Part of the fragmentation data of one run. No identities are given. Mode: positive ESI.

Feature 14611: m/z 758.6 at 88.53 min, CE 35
| mz | Abundance |
| :-: | :-: |
| 220.8 | 0.140 |
| 328.9 | 0.285 |
| 331.3 | 0.262 |
| 335.2 | 0.161 |
| 337.1 | 0.238 |
| 344.5 | 0.146 |
| 361.1 | 0.143 |
| 389.4 | 0.126 |
| 415.3 | 0.212 |
| 425.5 | 0.414 |
| 446.7 | 0.267 |
| 467.3 | 0.150 |
| 479.4 | 0.165 |
| 482.7 | 0.157 |
| 496.3 | 0.724 |
| 517.3 | 0.141 |
| 523.6 | 0.407 |
| 529.1 | 0.125 |
| 553.2 | 0.172 |
| 569.5 | 0.432 |
| 613.3 | 0.224 |
| 625.5 | 0.151 |
| 671.2 | 0.548 |
| 685.7 | 0.124 |
| 687.4 | 0.499 |
| 723.7 | 0.219 |
| 741.5 | 1.000 |
| 742.5 | 0.188 |

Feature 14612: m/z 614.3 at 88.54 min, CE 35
| mz | Abundance |
| :-: | :-: |
| 199.1 | 0.250 |
| 218.8 | 0.377 |
| 269.1 | 0.294 |
| 295.2 | 0.266 |
| 303.5 | 0.324 |
| 305.3 | 0.346 |
| 327.3 | 0.317 |
| 341.3 | 0.714 |
| 361.0 | 0.277 |
| 399.1 | 0.262 |
| 434.0 | 0.202 |
| 463.1 | 0.213 |
| 463.8 | 0.243 |
| 465.3 | 0.282 |
| 503.8 | 0.204 |
| 509.6 | 0.268 |
| 518.3 | 0.434 |
| 519.2 | 0.398 |
| 547.4 | 0.355 |
| 567.6 | 0.550 |
| 568.5 | 0.291 |
| 571.3 | 0.300 |
| 572.9 | 0.358 |
| 579.6 | 0.436 |
| 584.8 | 0.276 |
| 595.5 | 0.708 |
| 596.5 | 1.000 |
| 597.3 | 0.222 |

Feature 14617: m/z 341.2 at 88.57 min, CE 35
| mz | Abundance |
| :-: | :-: |
| 135.1 | 0.025 |
| 157.1 | 0.026 |
| 173.0 | 0.021 |
| 183.0 | 0.027 |
| 247.2 | 0.034 |
| 305.3 | 0.048 |
| 323.3 | 1.000 |

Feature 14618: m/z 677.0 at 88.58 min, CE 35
| mz | Abundance |
| :-: | :-: |
| 214.1 | 0.290 |
| 223.1 | 0.143 |
| 230.8 | 0.222 |
| 323.5 | 0.248 |
| 335.2 | 0.161 |
| 341.3 | 0.234 |
| 370.9 | 0.149 |
| 430.2 | 0.184 |
| 439.1 | 0.179 |
| 455.7 | 0.159 |
| 466.3 | 0.254 |
| 469.2 | 0.188 |
| 493.5 | 0.180 |
| 505.2 | 0.236 |
| 513.8 | 0.193 |
| 547.2 | 0.226 |
| 561.2 | 0.150 |
| 592.1 | 0.298 |
| 601.4 | 0.228 |
| 614.3 | 0.153 |
| 616.5 | 0.365 |
| 617.4 | 0.158 |
| 631.6 | 0.433 |
| 634.6 | 0.197 |
| 640.9 | 0.359 |
| 647.4 | 0.210 |
| 658.5 | 0.817 |
| 659.4 | 1.000 |

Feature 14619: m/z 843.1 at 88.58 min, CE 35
| mz | Abundance |
| :-: | :-: |
| 335.0 | 0.236 |
| 366.6 | 0.282 |
| 396.2 | 0.765 |
| 421.2 | 0.519 |
| 447.0 | 0.248 |
| 458.5 | 0.279 |
| 477.5 | 0.812 |
| 484.4 | 0.307 |
| 496.1 | 0.326 |
| 510.5 | 0.250 |
| 530.1 | 0.162 |
| 591.8 | 0.174 |
| 608.2 | 0.252 |
| 669.6 | 0.413 |
| 689.7 | 0.481 |
| 741.4 | 0.247 |
| 751.1 | 0.514 |
| 756.4 | 0.427 |
| 769.7 | 0.252 |
| 777.5 | 0.258 |
| 785.7 | 0.354 |
| 787.7 | 0.326 |
| 794.3 | 1.000 |
| 796.9 | 0.588 |
| 806.7 | 0.415 |
| 808.7 | 0.491 |
| 824.3 | 0.791 |
| 824.9 | 0.442 |

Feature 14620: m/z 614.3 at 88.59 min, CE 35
| mz | Abundance |
| :-: | :-: |
| 181.0 | 0.275 |
| 253.3 | 0.289 |
| 265.1 | 0.356 |
| 281.3 | 0.366 |
| 299.2 | 0.428 |
| 303.2 | 0.334 |
| 323.0 | 0.278 |
| 351.2 | 0.805 |
| 367.4 | 0.308 |
| 381.5 | 0.433 |
| 383.5 | 0.560 |
| 414.2 | 0.337 |
| 415.7 | 0.383 |
| 423.4 | 0.284 |
| 457.4 | 0.601 |
| 479.3 | 0.261 |
| 505.4 | 0.263 |
| 509.8 | 0.527 |
| 540.3 | 0.365 |
| 547.1 | 0.421 |
| 553.6 | 0.453 |
| 565.4 | 0.345 |
| 567.5 | 0.610 |
| 572.4 | 0.495 |
| 577.9 | 0.537 |
| 579.2 | 0.632 |
| 596.0 | 1.000 |
| 597.0 | 0.347 |

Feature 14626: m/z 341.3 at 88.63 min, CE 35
| mz | Abundance |
| :-: | :-: |
| 123.0 | 0.028 |
| 255.2 | 0.025 |
| 301.3 | 0.034 |
| 307.2 | 0.068 |
| 325.2 | 1.000 |

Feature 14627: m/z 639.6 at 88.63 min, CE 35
| mz | Abundance |
| :-: | :-: |
| 191.3 | 0.072 |
| 201.4 | 0.095 |
| 263.2 | 0.070 |
| 287.3 | 0.062 |
| 310.7 | 0.063 |
| 345.3 | 0.063 |
| 349.2 | 0.095 |
| 363.3 | 0.094 |
| 371.4 | 0.063 |
| 387.1 | 0.133 |
| 389.4 | 0.596 |
| 407.0 | 0.129 |
| 421.3 | 0.057 |
| 427.3 | 0.058 |
| 439.4 | 0.067 |
| 456.4 | 0.081 |
| 486.2 | 0.100 |
| 493.5 | 0.062 |
| 509.3 | 0.103 |
| 522.3 | 0.057 |
| 551.4 | 0.126 |
| 584.9 | 0.096 |
| 594.5 | 0.057 |
| 603.2 | 0.060 |
| 604.3 | 0.138 |
| 611.7 | 0.206 |
| 621.5 | 1.000 |
| 622.3 | 0.122 |

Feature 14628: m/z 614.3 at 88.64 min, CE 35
| mz | Abundance |
| :-: | :-: |
| 205.2 | 0.242 |
| 262.8 | 0.156 |
| 267.3 | 0.128 |
| 313.1 | 0.176 |
| 331.5 | 0.142 |
| 339.1 | 0.117 |
| 340.6 | 0.220 |
| 369.0 | 0.159 |
| 397.2 | 0.146 |
| 407.3 | 0.150 |
| 408.1 | 0.119 |
| 409.3 | 0.165 |
| 426.0 | 0.167 |
| 439.5 | 0.177 |
| 481.2 | 0.304 |
| 526.4 | 0.122 |
| 534.3 | 0.212 |
| 542.5 | 0.159 |
| 556.5 | 0.215 |
| 567.6 | 0.611 |
| 576.3 | 0.162 |
| 577.5 | 0.371 |
| 578.3 | 0.216 |
| 580.3 | 0.174 |
| 592.9 | 0.162 |
| 595.8 | 1.000 |
| 596.8 | 0.512 |
| 597.5 | 0.288 |

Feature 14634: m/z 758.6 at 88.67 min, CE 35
| mz | Abundance |
| :-: | :-: |
| 252.4 | 0.379 |
| 363.5 | 0.184 |
| 373.1 | 0.439 |
| 408.6 | 0.450 |
| 461.3 | 0.286 |
| 484.4 | 0.314 |
| 500.2 | 1.000 |
| 501.1 | 0.404 |
| 502.5 | 0.224 |
| 508.0 | 0.409 |
| 523.6 | 0.308 |
| 544.2 | 0.422 |
| 547.4 | 0.496 |
| 561.4 | 0.269 |
| 618.7 | 0.235 |
| 626.4 | 0.333 |
| 637.1 | 0.251 |
| 652.5 | 0.212 |
| 678.6 | 0.328 |
| 687.6 | 0.685 |
| 704.2 | 0.217 |
| 708.8 | 0.501 |
| 715.7 | 0.190 |
| 716.9 | 0.512 |
| 722.5 | 0.291 |
| 723.4 | 0.888 |
| 739.7 | 0.359 |
| 740.5 | 0.787 |

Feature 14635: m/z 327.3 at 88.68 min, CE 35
| mz | Abundance |
| :-: | :-: |
| 96.9 | 0.028 |
| 129.1 | 0.023 |
| 144.0 | 0.034 |
| 213.0 | 0.024 |
| 214.1 | 0.056 |
| 228.2 | 0.058 |
| 249.2 | 0.034 |
| 250.3 | 0.061 |
| 282.1 | 0.106 |
| 292.3 | 0.036 |
| 297.1 | 0.088 |
| 300.3 | 0.031 |
| 310.2 | 1.000 |
| 311.1 | 0.026 |

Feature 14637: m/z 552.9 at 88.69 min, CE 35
| mz | Abundance |
| :-: | :-: |
| 160.9 | 0.198 |
| 197.0 | 0.156 |
| 253.2 | 0.155 |
| 294.2 | 0.158 |
| 349.1 | 0.210 |
| 372.4 | 0.236 |
| 377.3 | 0.613 |
| 391.2 | 0.180 |
| 396.6 | 0.211 |
| 404.6 | 0.192 |
| 422.2 | 0.205 |
| 437.3 | 0.429 |
| 441.5 | 0.147 |
| 463.0 | 0.243 |
| 478.6 | 0.163 |
| 479.4 | 0.179 |
| 490.3 | 0.243 |
| 492.4 | 0.388 |
| 493.4 | 0.270 |
| 503.3 | 0.225 |
| 506.6 | 0.446 |
| 517.0 | 0.609 |
| 518.5 | 0.152 |
| 523.5 | 0.252 |
| 530.5 | 0.223 |
| 533.6 | 0.147 |
| 534.5 | 0.270 |
| 535.3 | 1.000 |

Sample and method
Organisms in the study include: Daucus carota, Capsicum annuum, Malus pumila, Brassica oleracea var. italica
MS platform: LTQ-FT (Thermo Fisher Scientific)
This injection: tissue: flesh of fruit; isolate: KDRI2022_SE62_KP007; organism: Vitis sp.
Study: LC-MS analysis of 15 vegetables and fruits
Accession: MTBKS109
